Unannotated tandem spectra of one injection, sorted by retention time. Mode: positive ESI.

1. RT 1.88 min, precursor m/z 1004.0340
205.1003:366 512.6507:385 787.1769:450 805.1747:418 811.6991:287 823.9927:300 848.7469:307 857.1923:340 859.9273:255 876.6877:268 943.9969:999 944.9732:418 945.0212:333 945.0841:307

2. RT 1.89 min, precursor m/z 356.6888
131.1156:442 194.9095:811 212.9242:448 230.9257:672 231.9421:400 248.9415:999 262.1197:424 266.9557:654 267.1065:527 278.9630:436 282.9326:400 295.6905:466 296.1287:472 318.3784:454

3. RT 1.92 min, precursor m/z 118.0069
97.9916:999

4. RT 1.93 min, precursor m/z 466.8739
139.0909:407 253.1152:412 274.8933:662 301.8999:470 328.2116:488 334.8612:691 346.9278:441 350.8806:476 352.8723:534 368.8862:453 369.8855:447 370.8830:999 403.3194:447 410.8564:540

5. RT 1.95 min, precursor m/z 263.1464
124.9747:417 133.9774:503 134.9467:503 136.9312:430 144.9896:999 150.0609:450 152.9588:443 168.9259:410 183.9621:562 194.1212:450 198.9281:463 200.9396:430 226.9260:423 239.9513:450

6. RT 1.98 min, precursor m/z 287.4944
115.0843:657 150.0219:629 159.0889:583 169.9362:620 184.9459:703 214.9114:731 226.1232:721 229.1549:611 233.9438:583 244.1747:731 244.9217:999 250.9099:629 260.9198:611 261.9200:629

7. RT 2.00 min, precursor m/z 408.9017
142.0499:506 142.0712:563 214.9201:506 217.0692:500 255.8710:514 273.8543:520 292.8841:500 312.3870:535 316.8500:584 323.2255:999 332.8719:668 352.8647:520 359.2515:837 370.8922:830

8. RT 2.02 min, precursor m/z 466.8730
120.0865:328 145.0615:398 217.1344:348 256.8793:313 304.0928:313 304.8915:412 313.3874:418 334.8675:805 350.3391:333 352.8745:765 368.8922:418 370.8818:999 419.4815:408 430.8319:363

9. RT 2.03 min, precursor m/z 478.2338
120.0806:530 177.1140:284 203.1031:999 242.0869:396 248.1497:293 253.8947:271 276.1403:353 329.8903:271 344.0498:271 369.8396:271 370.8277:375 374.8666:301 384.0779:301 463.2057:306

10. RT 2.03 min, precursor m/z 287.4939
129.1020:999 157.0172:565 161.9634:591 164.1133:669 224.9158:617 226.9251:712 228.8909:817 230.9264:660 235.9328:669 242.0584:634 244.9374:842 252.8999:573 260.9192:643 262.9314:782

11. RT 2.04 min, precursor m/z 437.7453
155.0816:759 300.8611:708 312.1837:853 321.3932:791 321.9144:791 323.1081:801 341.0294:812 354.0704:718 354.9247:708 360.7181:728 362.1033:801 370.8654:812 379.8305:999 390.8650:749

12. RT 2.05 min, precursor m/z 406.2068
159.0813:701 248.1277:999 263.1389:712 275.1138:701 289.9622:712 299.9183:691 316.8799:680 339.9424:680 344.1274:808 350.9205:808 353.1385:680 359.2119:680 374.6932:723 382.0057:755

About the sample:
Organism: Homo sapiens
Instrument: maXis
Study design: Longitudinal sputum samples from a single cystic fibrosis patient over about four years, covering four pulmonary exacerbation events. The study asks whether lipids and other metabolites track exacerbation, treatment and stable states in this individual.
Run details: method: maXis qTOF, positive mode; extract: ethyl acetate then methanol; material: sputum; clinical group: cystic fibrosis
Dataset: 4y longitudinal
Tags: cystic fibrosis, sputum
Repository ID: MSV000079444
